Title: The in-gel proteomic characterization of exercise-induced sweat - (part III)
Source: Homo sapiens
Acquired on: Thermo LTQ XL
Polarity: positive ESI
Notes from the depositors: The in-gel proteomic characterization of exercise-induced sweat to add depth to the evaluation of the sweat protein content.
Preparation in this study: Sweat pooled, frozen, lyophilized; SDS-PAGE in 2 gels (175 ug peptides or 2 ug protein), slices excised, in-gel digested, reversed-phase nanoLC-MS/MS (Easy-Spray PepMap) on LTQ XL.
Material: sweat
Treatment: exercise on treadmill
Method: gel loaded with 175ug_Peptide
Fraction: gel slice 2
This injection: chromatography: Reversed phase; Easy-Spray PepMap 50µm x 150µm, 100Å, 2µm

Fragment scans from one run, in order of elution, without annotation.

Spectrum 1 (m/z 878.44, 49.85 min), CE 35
strong (>30%): 765.47 850.44 860.47 861.43
medium (5-30%): 551.21 650.40 651.43 664.38 666.33 692.43 747.39 749.41 761.46 762.51 763.49 764.78 779.34 832.53 833.48 842.27 843.44 859.67

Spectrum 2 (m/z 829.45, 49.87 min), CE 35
strong (>30%): 360.16 793.10 810.74 811.48 812.45
medium (5-30%): 343.16 525.37 538.96 655.24 715.03 716.34 740.96 767.26 783.38 784.58 785.60 790.90 794.38 795.45 800.65 808.82 810.07

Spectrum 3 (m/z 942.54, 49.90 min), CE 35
strong (>30%): 360.17 924.01 924.75 925.62
medium (5-30%): 343.26 458.36 525.27 567.23 638.17 680.43 699.38 716.27 768.56 827.53 829.59 895.70 897.61 906.49 907.44 908.42 920.01 927.76

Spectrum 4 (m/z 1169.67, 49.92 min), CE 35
strong (>30%): 1151.73 1152.69
medium (5-30%): 360.28 1055.58 1105.32 1111.62 1131.55 1133.07 1134.52 1135.84 1140.50 1142.43 1147.09 1148.08 1150.28 1150.96 1154.89
weak (<5%): 961.99 1104.46 1115.85 1126.73 1127.76

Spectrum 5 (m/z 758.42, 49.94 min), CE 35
strong (>30%): 714.44 739.97 740.73 741.50
medium (5-30%): 566.16 573.02 621.83 642.62 643.64 661.66 670.20 673.66 696.46 697.77 698.60 700.54 704.24 712.11 713.55 722.23 723.29 738.10

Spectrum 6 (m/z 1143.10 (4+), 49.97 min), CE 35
strong (>30%): 836.75 932.65 1045.73 1106.64 1115.77 1124.45 1125.44 1126.77 1129.94 1201.62 1288.98 1429.44 1437.68 1438.58
medium (5-30%): 758.48 1110.67 1111.54 1169.21 1175.28 1236.42 1259.65 1337.86

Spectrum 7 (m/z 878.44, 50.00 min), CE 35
strong (>30%): 765.37 850.51 860.41 861.44
medium (5-30%): 551.32 579.27 650.48 651.36 664.33 666.32 692.40 749.42 761.42 763.55 764.58 779.38 832.44 833.54 842.59 843.47 849.66 859.50

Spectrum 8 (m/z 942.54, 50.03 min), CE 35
strong (>30%): 360.16 924.48 925.56
medium (5-30%): 343.18 524.68 525.43 583.40 588.30 638.23 680.34 699.46 716.31 768.42 806.44 827.40 864.28 907.58 908.50 912.53 919.18 920.19 923.70

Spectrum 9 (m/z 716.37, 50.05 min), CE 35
strong (>30%): 698.47 699.40
medium (5-30%): 360.18 680.20 681.32 697.80
weak (<5%): 542.22 601.70 602.73 622.08 638.44 669.98 672.00 682.34

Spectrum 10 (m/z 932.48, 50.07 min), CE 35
strong (>30%): 902.44 913.97 914.88
medium (5-30%): 698.52 723.59 741.39 758.59 818.06 845.16 846.92 870.42 879.57 884.44 885.74 887.82 888.57 895.78 896.69 911.27 915.67 916.92
weak (<5%): 827.42

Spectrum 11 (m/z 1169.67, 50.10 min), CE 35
strong (>30%): 1151.49 1152.70
medium (5-30%): 360.34 1124.87 1134.38 1135.59 1150.60
weak (<5%): 995.70 1035.23 1053.63 1055.37 1083.95 1112.10 1114.92 1122.95 1125.79 1133.26 1137.29 1138.73 1142.13 1143.12 1154.57

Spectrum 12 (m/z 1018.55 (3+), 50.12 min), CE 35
strong (>30%): 475.17 588.29 716.53 829.51 942.59 971.63 985.87 999.71 1000.58 1001.49 1055.90 1160.62 1169.62 1289.73 1347.29
medium (5-30%): 982.10 990.47 1056.60 1233.52 1281.54 1290.44 1440.01

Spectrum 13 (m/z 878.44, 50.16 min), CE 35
strong (>30%): 765.44 850.44 859.64 860.50 861.43
medium (5-30%): 551.35 579.21 650.41 664.46 692.38 747.36 748.39 749.48 761.40 763.54 764.72 779.34 832.62 833.49 841.69 842.51 843.44

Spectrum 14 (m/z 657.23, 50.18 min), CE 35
strong (>30%): 366.22 638.28 639.11
medium (5-30%): 203.99 274.24 291.94 520.83 543.09 562.94 594.88 597.74 598.66 610.95 612.17 613.11 618.95 620.53 621.14 628.45 629.34 637.00 640.19

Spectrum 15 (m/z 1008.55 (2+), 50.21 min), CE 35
strong (>30%): 836.74 932.54 951.31 971.51 990.62 1045.55 1201.75
medium (5-30%): 714.49 758.56 845.42 933.55 943.12 972.43 989.85 991.56 993.45 1046.64 1084.47 1171.68 1202.90 1258.78 1314.80

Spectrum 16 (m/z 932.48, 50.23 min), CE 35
strong (>30%): 913.50 914.46 915.59
medium (5-30%): 741.49 758.45 795.83 817.75 818.52 872.66 884.49 885.80 887.37 888.43 893.22 894.13 895.95 896.78 897.59 902.49 903.95 911.97 917.38

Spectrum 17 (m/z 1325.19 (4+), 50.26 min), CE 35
strong (>30%): 1164.61 1210.69 1265.68 1273.30 1280.02 1281.90 1283.93 1289.71 1292.86 1297.34 1303.77 1304.88 1306.51 1307.49 1308.21 1310.11 1603.68
medium (5-30%): 1239.69 1241.61 1267.78 1269.06 1438.56

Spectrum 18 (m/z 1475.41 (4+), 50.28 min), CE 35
strong (>30%): 1364.98 1391.24 1402.25 1456.37 1563.04 1732.55
medium (5-30%): 1198.73 1299.24 1406.33 1409.84 1412.95 1415.21 1426.71 1433.33 1439.08 1441.18 1450.48 1453.33 1457.67 1458.40 1896.13 1948.78

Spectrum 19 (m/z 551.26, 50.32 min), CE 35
strong (>30%): 533.05 534.18
medium (5-30%): 252.09 347.31 363.22 437.26 438.13 456.98 506.25 507.18 514.75 515.38 516.33 522.55 523.29 531.00 532.28
weak (<5%): 324.13 365.32 436.59 480.10 505.04

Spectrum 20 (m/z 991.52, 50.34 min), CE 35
strong (>30%): 877.84 878.62 963.70 972.64 973.62 974.56
medium (5-30%): 551.27 664.42 692.44 779.49 805.54 817.58 860.40 862.62 876.56 892.49 944.91 946.68 947.70 955.33 956.44 962.92

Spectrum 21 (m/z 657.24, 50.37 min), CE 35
strong (>30%): 638.52 639.25
medium (5-30%): 204.06 274.11 366.06 510.36 520.91 526.29 529.31 542.91 563.07 581.92 610.97 612.96 614.15 618.88 619.99 621.15 628.90 637.17 640.28 656.93

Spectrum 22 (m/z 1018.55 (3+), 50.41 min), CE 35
strong (>30%): 716.38 829.55 942.56 1000.19 1001.33 1056.28 1103.94 1169.41 1290.01
medium (5-30%): 475.33 588.39 717.45 982.14 985.96 991.59 1047.71 1160.63 1233.82 1280.76 1281.45 1347.16 1567.69

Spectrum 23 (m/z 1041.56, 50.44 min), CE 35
strong (>30%): 1006.52 1022.82 1023.73 1024.61
medium (5-30%): 810.31 827.48 912.34 926.70 966.39 967.40 968.54 985.07 988.78 1004.80 1005.82 1012.51 1013.55 1019.03 1019.99 1020.86 1025.97 1029.11

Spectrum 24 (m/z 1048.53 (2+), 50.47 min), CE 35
strong (>30%): 801.38 930.36 966.43 1166.57 1295.65 1408.70 1673.51
medium (5-30%): 423.24 494.30 688.27 865.45 1017.31 1030.41 1079.52 1112.36 1130.48 1296.77 1536.75 1602.64 1667.69 1836.61 1949.83

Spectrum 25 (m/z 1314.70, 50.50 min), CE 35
strong (>30%): 785.53 914.57 1284.76 1296.85 1297.78
medium (5-30%): 623.36 640.38 657.70 753.47 767.56 768.50 771.51 896.54 899.50 1009.57 1027.67 1140.67 1156.68 1270.76 1272.75 1279.75 1280.66

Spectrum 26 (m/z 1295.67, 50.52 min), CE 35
strong (>30%): 1277.02 1277.79
medium (5-30%): 607.52 655.14 671.25 708.26 726.54 784.27 855.38 889.36 1018.48 1036.44 1149.31
weak (<5%): 542.13 725.80 736.30 766.36 802.38 870.57 1000.40 1166.41 1273.56

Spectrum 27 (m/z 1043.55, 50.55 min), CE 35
strong (>30%): 785.51 914.54 1025.08 1025.69
medium (5-30%): 369.15 738.36 767.52 768.56 896.59 1008.56 1026.59
weak (<5%): 353.20 481.44 482.22 610.30 657.37 739.31 756.32 851.29 869.46 1007.38 1009.55

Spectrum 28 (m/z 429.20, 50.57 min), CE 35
strong (>30%): 243.04 401.33 410.28 411.10
medium (5-30%): 201.14 228.18 229.19 300.04 315.06 316.15 329.23 341.04 346.13 356.94 358.20 366.05 383.14 384.99 393.07 400.69 409.04 412.11

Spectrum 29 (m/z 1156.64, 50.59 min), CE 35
strong (>30%): 785.62 914.55 1138.70 1139.65
medium (5-30%): 353.13 482.15 767.40 768.56 851.54 869.46 896.62 897.68 964.21 982.52 1114.60 1120.53 1121.71 1137.68
weak (<5%): 466.35 613.33 741.37 1043.57

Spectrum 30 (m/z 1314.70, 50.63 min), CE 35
strong (>30%): 785.46 914.53 1284.83 1296.70 1297.69
medium (5-30%): 640.33 753.33 767.61 768.55 771.53 896.51 1009.45 1027.35 1043.67 1122.66 1139.89 1140.80 1156.62 1270.87 1272.55 1279.61 1280.58
